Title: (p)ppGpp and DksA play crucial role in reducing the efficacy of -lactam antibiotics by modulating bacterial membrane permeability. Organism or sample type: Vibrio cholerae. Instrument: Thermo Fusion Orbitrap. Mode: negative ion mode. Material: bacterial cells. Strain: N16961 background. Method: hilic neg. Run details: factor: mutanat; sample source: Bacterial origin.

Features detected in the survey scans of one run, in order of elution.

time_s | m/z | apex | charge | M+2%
429 | 492.8368 | 3.0e4 | - | -
429 | 384.8671 | 2.9e4 | - | -
429 | 590.8138 | 2.9e4 | - | -
429 | 648.8557 | 2.7e4 | - | -
429 | 688.7907 | 2.5e4 | - | -
429 | 646.8763 | 2.1e4 | - | -
429 | 674.7942 | 2.1e4 | - | -
429 | 546.8237 | 1.9e4 | - | -
429 | 576.8167 | 1.8e4 | - | -
429 | 494.8707 | 1.7e4 | - | -
429 | 644.8012 | 1.7e4 | - | -
429 | 438.9045 | 1.7e4 | - | -
429 | 564.7899 | 1.7e4 | - | -
429 | 482.8442 | 1.7e4 | - | -
429 | 242.9505 | 1.6e4 | - | -
429 | 786.7678 | 1.5e4 | - | -
429 | 662.7673 | 1.5e4 | - | -
429 | 330.8981 | 1.5e4 | - | -
429 | 386.8646 | 1.4e4 | - | -
429 | 380.8629 | 1.4e4 | - | -
429 | 212.9574 | 1.3e4 | - | -
429 | 160.9930 | 1.1e4 | - | -
429 | 412.9077 | 1.1e4 | - | -
429 | 726.7462 | 1.0e4 | - | -
429 | 230.9236 | 1.0e4 | - | -
429 | 494.8345 | 9.9e3 | - | -
429 | 143.9704 | 9.9e3 | - | -
429 | 742.7782 | 9.0e3 | - | -
429 | 256.9473 | 8.8e3 | - | -
429 | 576.7982 | 8.4e3 | - | -
429 | 264.9610 | 7.3e3 | - | -
429 | 630.7854 | 6.6e3 | - | -
429 | 676.7738 | 6.1e3 | - | -
429 | 580.8214 | 5.7e3 | - | -
429 | 494.8536 | 5.5e3 | - | -
429 | 272.8744 | 5.5e3 | - | -
430 | 156.9654 | 2.4e4 | - | -
430 | 157.0153 | 2.4e4 | - | -
430 | 628.7693 | 1.7e4 | - | -
430 | 156.9702 | 1.2e4 | - | -
430 | 106.0409 | 1.1e4 | - | -
430 | 298.8994 | 6.8e3 | - | -
430 | 120.9276 | 6.4e3 | - | -
430 | 314.9803 | 5.2e3 | - | -
432 | 490.9148 | 2.8e4 | - | -
432 | 334.8957 | 2.7e4 | - | -
432 | 322.9555 | 1.8e4 | - | -
432 | 434.9483 | 1.7e4 | - | -
432 | 670.8375 | 1.5e4 | - | -
432 | 338.9693 | 1.2e4 | - | -
432 | 394.9357 | 1.1e4 | - | -
434 | 224.9784 | 2.5e4 | - | -
436 | 172.9579 | 5.2e4 | - | -
436 | 178.9727 | 4.3e4 | - | -
438 | 598.9553 | 4.4e4 | 1 | -
438 | 364.9610 | 3.9e4 | - | -
438 | 260.9760 | 2.8e4 | - | -
438 | 102.9567 | 2.3e4 | - | -
438 | 232.9657 | 2.2e4 | - | -
438 | 266.9630 | 2.1e4 | - | -
438 | 322.9683 | 1.3e4 | - | -
439 | 142.9959 | 4.9e4 | - | -
439 | 600.9707 | 3.4e4 | - | -
439 | 141.1141 | 3.4e4 | - | -
439 | 802.9539 | 3.3e4 | - | -
439 | 314.9690 | 3.2e4 | - | -
439 | 518.9675 | 3.0e4 | - | -
439 | 348.9663 | 2.7e4 | - | -
439 | 468.9463 | 2.7e4 | - | -
439 | 141.0554 | 2.3e4 | - | -
439 | 720.9503 | 2.3e4 | - | -
439 | 538.9652 | 2.2e4 | - | -
439 | 446.9642 | 2.2e4 | - | -
439 | 436.9644 | 2.1e4 | - | -
439 | 528.9674 | 2.1e4 | - | -
439 | 464.9593 | 1.6e4 | - | -
439 | 398.9877 | 1.4e4 | - | -
439 | 141.0440 | 1.4e4 | - | -
441 | 282.9759 | 5.0e4 | - | -
441 | 194.9887 | 4.3e4 | - | -
441 | 606.9706 | 3.8e4 | 2 | -
441 | 446.9821 | 3.5e4 | - | -
441 | 682.9736 | 3.1e4 | - | -
441 | 306.4454 | 3.1e4 | - | -
441 | 303.6106 | 2.8e4 | - | -
441 | 144.0243 | 2.7e4 | - | -
441 | 950.9288 | 2.5e4 | - | -
441 | 385.0084 | 2.5e4 | - | -
441 | 389.0601 | 2.3e4 | - | -
441 | 82.0032 | 2.2e4 | - | -
441 | 223.9084 | 2.2e4 | - | -
441 | 222.1366 | 1.9e4 | - | -
441 | 613.9605 | 1.6e4 | - | -
441 | 126.9834 | 1.2e4 | - | -
443 | 368.9770 | 5.0e4 | - | -
443 | 567.9862 | 4.8e4 | - | -
443 | 885.9655 | 4.6e4 | - | -
443 | 282.9579 | 4.2e4 | - | -
443 | 830.9488 | 4.1e4 | - | -
443 | 729.9755 | 4.0e4 | - | -
443 | 884.9571 | 4.0e4 | - | -
443 | 565.9692 | 3.7e4 | - | -
443 | 796.9569 | 3.6e4 | - | -
443 | 688.9739 | 3.5e4 | - | -
443 | 166.9937 | 3.5e4 | - | -
443 | 304.9567 | 3.4e4 | - | -
443 | 550.9495 | 3.1e4 | - | -
443 | 141.0873 | 3.1e4 | - | -
443 | 994.9556 | 2.9e4 | - | -
443 | 856.9460 | 2.7e4 | - | -
443 | 524.9676 | 2.7e4 | - | -
443 | 402.9744 | 2.7e4 | - | -
443 | 628.9658 | 2.7e4 | - | -
443 | 966.9604 | 2.6e4 | - | -
443 | 141.0708 | 2.6e4 | - | -
443 | 504.9714 | 2.5e4 | - | -
443 | 222.9783 | 2.5e4 | - | -
443 | 673.9503 | 2.5e4 | - | -
443 | 587.4762 | 2.4e4 | 2 | -
443 | 140.9928 | 2.1e4 | - | -
443 | 815.9427 | 2.1e4 | - | -
443 | 621.4697 | 2.1e4 | - | -
443 | 770.9768 | 2.0e4 | - | -
443 | 140.9142 | 1.9e4 | - | -
443 | 868.9251 | 1.8e4 | - | -
443 | 681.4602 | 1.8e4 | 2 | -
443 | 140.9328 | 1.7e4 | - | -
443 | 897.9470 | 1.6e4 | - | -
443 | 691.2094 | 1.6e4 | - | -
443 | 223.0507 | 1.6e4 | - | -
443 | 141.0615 | 1.6e4 | - | -
443 | 140.9272 | 1.5e4 | - | -
443 | 658.9765 | 1.5e4 | - | -
443 | 141.1191 | 1.5e4 | - | -
443 | 141.0471 | 1.4e4 | - | -
443 | 200.9726 | 1.4e4 | - | -
443 | 822.9833 | 1.3e4 | - | -
443 | 140.9838 | 1.2e4 | - | -
443 | 247.9848 | 1.2e4 | - | -
443 | 140.9567 | 1.2e4 | - | -
445 | 579.9666 | 5.1e4 | - | -
445 | 854.9985 | 5.1e4 | - | -
445 | 628.4778 | 4.9e4 | 2 | -
445 | 912.9523 | 4.6e4 | - | -
445 | 813.9951 | 4.4e4 | - | -
445 | 792.4849 | 4.4e4 | - | -
445 | 710.4809 | 4.3e4 | - | -
445 | 225.1108 | 4.2e4 | - | -
445 | 780.5038 | 4.1e4 | - | -
445 | 825.9760 | 4.0e4 | - | -
445 | 553.0118 | 3.8e4 | - | -
445 | 691.4924 | 3.3e4 | - | -
445 | 866.9778 | 3.3e4 | - | -
445 | 897.5290 | 3.3e4 | - | -
445 | 673.0281 | 3.2e4 | - | -
445 | 575.4954 | 3.1e4 | - | -
445 | 755.9535 | 2.7e4 | - | -
445 | 528.9849 | 2.7e4 | - | -
445 | 785.4758 | 2.5e4 | - | -
445 | 837.9566 | 2.4e4 | - | -
445 | 546.9628 | 2.4e4 | - | -
445 | 942.9994 | 2.2e4 | - | -
445 | 650.4908 | 2.0e4 | - | -
445 | 316.9844 | 2.0e4 | - | -
445 | 773.4957 | 1.6e4 | - | -
445 | 648.4745 | 1.4e4 | - | -
445 | 617.2258 | 1.3e4 | - | -
446 | 717.9663 | 5.1e4 | - | -
446 | 577.0099 | 4.9e4 | - | -
446 | 716.9971 | 4.8e4 | - | -
446 | 676.9647 | 4.7e4 | - | -
446 | 664.9843 | 4.2e4 | - | -
446 | 512.9869 | 4.0e4 | - | -
446 | 198.9756 | 3.9e4 | - | -
446 | 748.9458 | 3.7e4 | - | -
446 | 140.9467 | 3.3e4 | - | -
446 | 705.9856 | 3.2e4 | - | -
446 | 84.9905 | 2.8e4 | - | -
446 | 942.9412 | 2.8e4 | - | -
446 | 635.9632 | 2.7e4 | - | -
446 | 386.9308 | 2.7e4 | - | -
446 | 623.9826 | 2.6e4 | - | -
446 | 639.9564 | 2.6e4 | - | -
446 | 658.9552 | 2.5e4 | - | -
446 | 666.9427 | 2.4e4 | - | -
446 | 171.0274 | 2.4e4 | - | -
446 | 594.9614 | 2.3e4 | - | -
446 | 606.9991 | 2.0e4 | - | -
446 | 141.0694 | 1.9e4 | - | -
446 | 582.9805 | 1.9e4 | - | -
446 | 141.0520 | 1.5e4 | - | -
446 | 127.0147 | 1.1e4 | - | -
448 | 320.9713 | 4.0e4 | - | -
448 | 630.9602 | 3.2e4 | - | -
448 | 576.9523 | 3.1e4 | - | -
448 | 712.9639 | 2.3e4 | - | -
448 | 740.9583 | 2.3e4 | - | -
448 | 494.9492 | 2.3e4 | - | -
448 | 428.9770 | 1.9e4 | - | -
448 | 500.9775 | 1.9e4 | - | -
448 | 386.9432 | 1.8e4 | - | -
450 | 286.9739 | 3.2e4 | - | -
450 | 238.9682 | 2.2e4 | - | -
450 | 548.9574 | 2.1e4 | - | -
450 | 606.9417 | 1.7e4 | - | -
450 | 264.9710 | 1.2e4 | - | -
452 | 344.9584 | 4.7e4 | - | -
452 | 204.9707 | 2.9e4 | - | -
452 | 466.9540 | 2.0e4 | - | -
452 | 384.9510 | 1.8e4 | - | -
452 | 222.9368 | 1.7e4 | - | -
452 | 100.9855 | 1.6e4 | - | -
452 | 566.9230 | 1.2e4 | - | -
452 | 118.9516 | 1.1e4 | - | -
452 | 646.9347 | 7.2e3 | - | -
452 | 224.9339 | 7.0e3 | - | -
452 | 76.9588 | 5.9e3 | - | -
452 | 146.9659 | 5.5e3 | - | -
453 | 220.9446 | 2.5e4 | - | -
453 | 302.9479 | 1.9e4 | - | -
453 | 524.9386 | 1.8e4 | - | -
453 | 402.9169 | 1.4e4 | - | -
453 | 458.9669 | 1.3e4 | - | -
453 | 418.9484 | 1.2e4 | - | -
453 | 482.9280 | 1.2e4 | - | -
453 | 74.9617 | 1.2e4 | - | -
453 | 582.8974 | 1.2e4 | - | -
453 | 484.9200 | 1.1e4 | - | -
453 | 248.9396 | 1.1e4 | - | -
453 | 622.9158 | 8.3e3 | - | -
453 | 119.9468 | 7.8e3 | - | -
453 | 404.9144 | 5.5e3 | - | -
453 | 662.9086 | 4.8e3 | - | -
455 | 94.9249 | 2.1e4 | - | -
455 | 238.9108 | 2.0e4 | - | -
455 | 376.9637 | 2.0e4 | - | -
455 | 336.9453 | 1.4e4 | - | -
455 | 320.9140 | 1.4e4 | - | -
455 | 400.9249 | 1.3e4 | - | -
455 | 376.8805 | 7.5e3 | - | -
455 | 264.9535 | 7.0e3 | - | -
455 | 466.8966 | 6.9e3 | - | -
455 | 540.9700 | 6.1e3 | - | -
455 | 120.9486 | 5.4e3 | - | -
455 | 564.8736 | 5.0e3 | - | -
455 | 362.9306 | 4.9e3 | - | -
457 | 360.9324 | 2.5e4 | - | -
457 | 442.9355 | 2.0e4 | - | -
457 | 318.9218 | 1.9e4 | - | -
457 | 418.8909 | 1.5e4 | - | -
457 | 516.8679 | 1.1e4 | - | -
457 | 500.8937 | 1.0e4 | - | -
457 | 254.9421 | 9.8e3 | - | -
457 | 207.0462 | 9.0e3 | - | -
457 | 378.9559 | 8.7e3 | - | -
457 | 298.9318 | 8.1e3 | - | -
457 | 458.8835 | 6.8e3 | - | -
457 | 646.8773 | 6.4e3 | - | -
457 | 196.9001 | 4.9e3 | - | -
457 | 656.8320 | 4.5e3 | - | -
459 | 92.9278 | 3.2e4 | - | -
459 | 352.9193 | 1.4e4 | - | -
459 | 280.9274 | 9.2e3 | - | -
459 | 540.8291 | 7.3e3 | - | -
459 | 540.8868 | 6.9e3 | - | -
459 | 680.8747 | 6.4e3 | - | -
459 | 312.9009 | 6.3e3 | - | -
459 | 622.8324 | 6.1e3 | - | -
459 | 394.8463 | 5.9e3 | - | -
459 | 223.0824 | 5.0e3 | - | -
459 | 322.9113 | 4.9e3 | - | -
459 | 482.8707 | 4.8e3 | - | -
459 | 478.9118 | 4.6e3 | - | -
460 | 132.8677 | 9.8e3 | - | -
460 | 434.9223 | 9.5e3 | - | -
460 | 598.8713 | 8.7e3 | - | -
460 | 498.9021 | 8.6e3 | - | -
460 | 600.8687 | 7.6e3 | - | -
460 | 556.8607 | 7.3e3 | - | -
460 | 596.8792 | 6.0e3 | - | -
460 | 420.8885 | 6.0e3 | - | -
460 | 580.9052 | 5.9e3 | - | -
460 | 380.9350 | 5.1e3 | - | -
460 | 155.0713 | 4.7e3 | - | -
460 | 380.8895 | 4.6e3 | - | -
460 | 454.8677 | 4.5e3 | - | -
462 | 133.0141 | 4.0e4 | - | -
462 | 236.9186 | 2.7e4 | - | -
462 | 458.9095 | 1.4e4 | - | -
462 | 154.0621 | 1.4e4 | - | -
462 | 434.8647 | 1.3e4 | - | -
462 | 532.8418 | 1.3e4 | - | -
462 | 474.9407 | 9.4e3 | - | -
462 | 338.8853 | 9.4e3 | - | -
462 | 240.9080 | 8.8e3 | - | -
462 | 638.8897 | 7.3e3 | - | -
462 | 220.8873 | 7.2e3 | - | -
462 | 396.9090 | 7.0e3 | - | -
462 | 354.9167 | 6.3e3 | - | -
462 | 518.8653 | 5.4e3 | - | -
462 | 338.9424 | 5.2e3 | - | -
462 | 330.8719 | 5.1e3 | - | -
462 | 590.8016 | 5.0e3 | - | -
462 | 108.0212 | 4.8e3 | - | -
464 | 278.9293 | 4.6e4 | - | -
464 | 572.8344 | 8.0e3 | - | -
464 | 392.8545 | 7.8e3 | - | -
464 | 372.8645 | 6.8e3 | - | -
464 | 494.8208 | 6.2e3 | - | -
464 | 264.9136 | 6.0e3 | - | -
464 | 394.9298 | 4.6e3 | - | -
466 | 336.8880 | 2.0e4 | - | -
466 | 540.9126 | 1.1e4 | - | -
466 | 338.9890 | 1.1e4 | - | -
466 | 416.8989 | 9.8e3 | - | -
466 | 556.8864 | 9.7e3 | - | -
466 | 436.8624 | 9.1e3 | - | -
466 | 534.8396 | 7.2e3 | - | -
466 | 400.8675 | 7.1e3 | - | -
466 | 314.8407 | 6.1e3 | - | -
466 | 276.9499 | 5.7e3 | - | -
466 | 280.9085 | 5.2e3 | - | -
466 | 214.8663 | 4.8e3 | - | -
468 | 259.0227 | 1.0e4 | - | -
468 | 346.0560 | 8.8e3 | - | -
468 | 154.9281 | 7.4e3 | - | -
468 | 654.8638 | 6.6e3 | - | -
468 | 490.8316 | 6.5e3 | - | -
468 | 535.0849 | 6.3e3 | - | -
468 | 123.0086 | 6.1e3 | - | -
468 | 638.8065 | 6.0e3 | - | -
468 | 412.8178 | 5.9e3 | - | -
468 | 654.7804 | 5.1e3 | - | -
469 | 180.0877 | 1.1e4 | - | -
469 | 630.8197 | 6.3e3 | - | -
469 | 470.8415 | 6.0e3 | - | -
469 | 274.8874 | 5.8e3 | - | -
469 | 508.7974 | 5.7e3 | - | -
469 | 556.8032 | 5.3e3 | - | -
469 | 580.8476 | 5.0e3 | - | -
471 | 294.9606 | 2.4e4 | - | -
471 | 256.8820 | 1.2e4 | - | -
471 | 115.0035 | 8.7e3 | - | -
471 | 294.8773 | 8.3e3 | - | -
471 | 608.7726 | 5.9e3 | - | -
471 | 428.8491 | 4.8e3 | - | -
471 | 140.0352 | 4.6e3 | - | -
471 | 494.8862 | 4.5e3 | - | -
473 | 98.9667 | 4.7e4 | - | -
473 | 117.0192 | 1.8e4 | - | -
473 | 178.8404 | 1.3e4 | - | -
473 | 136.8916 | 1.2e4 | - | -
473 | 146.0457 | 7.1e3 | - | -
473 | 128.9594 | 6.5e3 | - | -
473 | 473.2184 | 6.2e3 | - | -
473 | 606.7758 | 6.0e3 | - | -
473 | 248.8688 | 5.0e3 | - | -
475 | 254.8848 | 3.2e4 | - | -
475 | 180.8399 | 1.1e4 | - | -
475 | 232.9755 | 1.0e4 | - | -
475 | 450.8964 | 9.2e3 | - | -
475 | 302.8905 | 6.9e3 | - | -
475 | 232.8374 | 6.8e3 | - | -
475 | 592.7982 | 5.0e3 | - | -
475 | 596.8219 | 4.9e3 | - | -
475 | 96.9599 | 4.8e3 | - | -
476 | 212.8741 | 8.8e3 | - | -
476 | 412.8829 | 8.5e3 | - | -
476 | 514.8759 | 7.8e3 | - | -
476 | 572.7772 | 6.5e3 | - | -
476 | 588.8086 | 6.1e3 | - | -
476 | 122.0358 | 5.7e3 | - | -
476 | 127.0763 | 5.6e3 | - | -
476 | 129.0192 | 5.4e3 | - | -
476 | 498.8446 | 4.9e3 | - | -
476 | 141.0555 | 4.6e3 | - | -
478 | 450.8385 | 1.4e4 | - | -
478 | 78.9589 | 1.4e4 | - | -
478 | 314.9059 | 1.1e4 | - | -
478 | 191.0197 | 9.3e3 | - | -
478 | 290.8613 | 8.0e3 | - | -
478 | 378.8856 | 7.1e3 | - | -
478 | 143.9784 | 6.4e3 | - | -
478 | 410.8203 | 6.1e3 | - | -
478 | 474.8000 | 5.0e3 | - | -
478 | 592.8632 | 4.7e3 | - | -
480 | 376.9063 | 2.4e4 | - | -
480 | 614.8454 | 8.7e3 | - | -
480 | 312.8488 | 7.1e3 | - | -
480 | 452.8940 | 5.4e3 | - | -
480 | 406.9496 | 4.7e3 | - | -
482 | 334.8958 | 1.7e4 | - | -
482 | 474.8834 | 1.3e4 | - | -
482 | 426.8519 | 6.2e3 | - | -
482 | 143.9154 | 4.6e3 | - | -
483 | 176.8433 | 1.7e4 | - | -
483 | 179.0560 | 1.1e4 | - | -
483 | 312.8435 | 7.1e3 | - | -
483 | 328.8748 | 6.8e3 | - | -
485 | 339.2002 | 6.5e3 | - | -
